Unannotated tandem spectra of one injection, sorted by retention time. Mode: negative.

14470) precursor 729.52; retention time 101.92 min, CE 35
279.20(6)
295.44(3)
297.25(100)
311.35(11)
312.36(2)
313.62(2)
314.43(4)
315.60(2)
329.29(4)
339.19(3)
410.37(2)
415.28(2)
431.24(4)
432.29(2)
449.43(3)
465.34(5)
548.46(4)
566.72(2)
567.74(2)
571.35(6)
591.66(6)
608.51(3)
609.55(8)
631.73(2)
655.55(2)
661.53(10)
665.70(2)
671.56(3)
675.38(5)
682.14(22)
683.20(60)
684.78(2)
685.68(2)
691.26(2)
692.17(2)
711.61(22)

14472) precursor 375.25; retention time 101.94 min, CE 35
303.26(100)
339.32(1)
356.26(1)
357.25(3)

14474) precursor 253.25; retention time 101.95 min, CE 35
94.76(1)
97.08(1)
209.30(4)
225.27(50)
235.19(12)
237.23(100)
249.19(2)

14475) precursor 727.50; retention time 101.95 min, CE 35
277.16(4)
279.35(13)
280.29(8)
295.26(49)
310.61(4)
311.37(27)
313.09(5)
343.37(6)
387.43(6)
388.69(10)
389.46(3)
403.35(5)
431.30(3)
431.91(3)
447.44(6)
546.64(11)
547.57(11)
563.44(3)
564.76(4)
579.58(5)
589.14(7)
607.27(9)
622.55(3)
644.50(6)
655.75(4)
659.44(7)
667.40(5)
670.43(4)
673.55(9)
680.11(29)
681.19(100)
690.65(5)
691.44(7)
708.48(4)
709.52(7)
710.23(4)

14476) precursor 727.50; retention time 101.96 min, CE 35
279.45(7)
281.30(3)
295.22(8)
296.35(6)
297.33(100)
311.26(17)
312.39(3)
325.32(1)
329.41(11)
342.98(2)
375.43(2)
385.16(2)
387.28(2)
391.20(2)
432.22(2)
433.35(1)
447.54(2)
465.24(3)
467.22(2)
489.47(1)
531.42(3)
548.40(8)
591.46(7)
607.48(2)
609.53(9)
661.05(3)
661.73(4)
675.65(3)
682.21(33)
683.27(60)
685.31(5)
690.58(2)
693.41(5)
710.43(7)
711.70(4)
713.47(4)

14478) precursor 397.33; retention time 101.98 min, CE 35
141.10(6)
155.05(6)
197.26(4)
207.09(1)
209.25(58)
211.23(6)
221.29(1)
223.25(57)
225.27(100)
237.30(7)
239.19(16)
241.28(5)
251.40(2)
253.27(4)
255.17(1)
265.38(2)
271.39(2)
277.38(1)
285.31(1)
315.29(1)
321.55(2)
323.52(4)
324.73(1)
325.44(11)
327.41(1)
329.37(5)
333.38(61)
335.58(2)
337.27(1)
339.14(2)
343.31(11)
349.42(8)
351.45(99)
353.20(6)
361.52(2)
379.38(24)

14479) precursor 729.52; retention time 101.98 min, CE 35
279.19(4)
280.23(1)
281.21(2)
295.41(6)
296.27(2)
297.36(100)
311.37(9)
312.62(3)
329.30(8)
370.83(1)
373.46(2)
384.98(2)
447.46(1)
449.20(2)
465.21(5)
481.40(1)
549.24(6)
591.46(11)
609.35(12)
625.75(2)
650.97(1)
657.54(2)
661.59(5)
668.78(1)
671.47(3)
679.30(2)
682.26(16)
683.28(47)
684.43(3)
685.59(6)
691.68(2)
692.89(4)
693.50(3)
698.22(2)
701.14(2)
711.62(8)

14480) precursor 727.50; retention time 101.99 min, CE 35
279.23(35)
280.19(10)
295.35(50)
297.13(6)
311.36(30)
321.72(3)
325.11(5)
326.31(4)
327.26(13)
329.38(7)
343.25(7)
387.49(6)
388.64(5)
403.39(6)
431.17(16)
447.54(4)
454.39(4)
529.49(5)
546.70(14)
564.58(5)
587.62(5)
588.38(9)
589.35(6)
591.74(9)
597.41(5)
599.54(7)
606.58(5)
607.57(15)
655.47(6)
673.46(11)
680.33(79)
681.39(100)
683.51(4)
690.82(6)
691.52(11)
709.36(12)

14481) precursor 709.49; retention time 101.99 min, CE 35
279.34(2)
293.33(9)
295.20(31)
299.29(4)
300.44(3)
311.34(25)
335.41(3)
369.07(6)
370.78(3)
385.25(2)
387.45(100)
391.37(3)
413.26(4)
431.16(4)
455.12(6)
506.76(3)
525.20(3)
539.44(2)
563.76(2)
571.55(3)
574.50(3)
589.58(12)
593.60(2)
641.38(4)
647.29(3)
649.67(8)
651.65(7)
653.58(7)
655.32(32)
662.10(10)
663.16(36)
670.12(3)
672.78(4)
675.40(2)
691.07(11)
693.70(3)

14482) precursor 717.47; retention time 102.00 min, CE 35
255.09(19)
289.25(18)
295.42(59)
325.25(18)
347.51(22)
435.40(27)
436.73(21)
450.34(26)
461.37(35)
462.62(25)
465.34(52)
466.03(29)
467.19(33)
468.39(26)
491.51(19)
564.37(27)
603.97(20)
628.77(23)
652.11(23)
657.38(60)
659.82(25)
661.25(40)
670.84(32)
671.75(27)
672.97(100)
673.72(51)
675.80(19)
678.66(33)
680.08(20)
680.95(66)
681.68(21)
685.34(25)
697.15(33)
698.73(99)
699.90(89)
700.96(54)

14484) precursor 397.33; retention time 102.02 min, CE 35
127.15(1)
141.05(5)
155.16(3)
183.54(1)
195.22(1)
197.11(9)
209.15(85)
211.24(7)
223.24(42)
225.19(92)
227.23(1)
237.16(9)
239.23(21)
241.23(10)
251.28(2)
253.18(6)
254.78(2)
269.12(3)
281.24(2)
285.36(2)
306.90(2)
315.32(3)
321.39(2)
323.26(7)
325.32(23)
329.35(2)
333.46(78)
334.53(1)
339.44(1)
343.37(42)
349.38(16)
351.40(100)
353.44(5)
359.45(2)
361.16(3)
379.29(22)

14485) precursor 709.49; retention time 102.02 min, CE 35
277.29(6)
279.27(3)
293.33(5)
295.32(36)
297.39(2)
299.14(6)
300.35(5)
311.32(16)
324.95(2)
327.48(2)
333.37(2)
343.54(3)
368.95(4)
370.14(2)
387.37(100)
409.19(2)
415.30(4)
431.36(2)
455.50(4)
493.69(2)
518.57(2)
527.36(2)
579.64(2)
589.61(10)
611.69(2)
625.14(2)
635.79(3)
645.54(3)
653.45(6)
655.42(15)
662.21(11)
663.30(27)
665.60(9)
666.60(3)
673.40(8)
691.52(18)

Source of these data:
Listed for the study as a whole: food metagenome, blank sample
Acquired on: LTQ-FT (Thermo Fisher Scientific)
Run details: food: Pork hum; organism: food metagenome
Project: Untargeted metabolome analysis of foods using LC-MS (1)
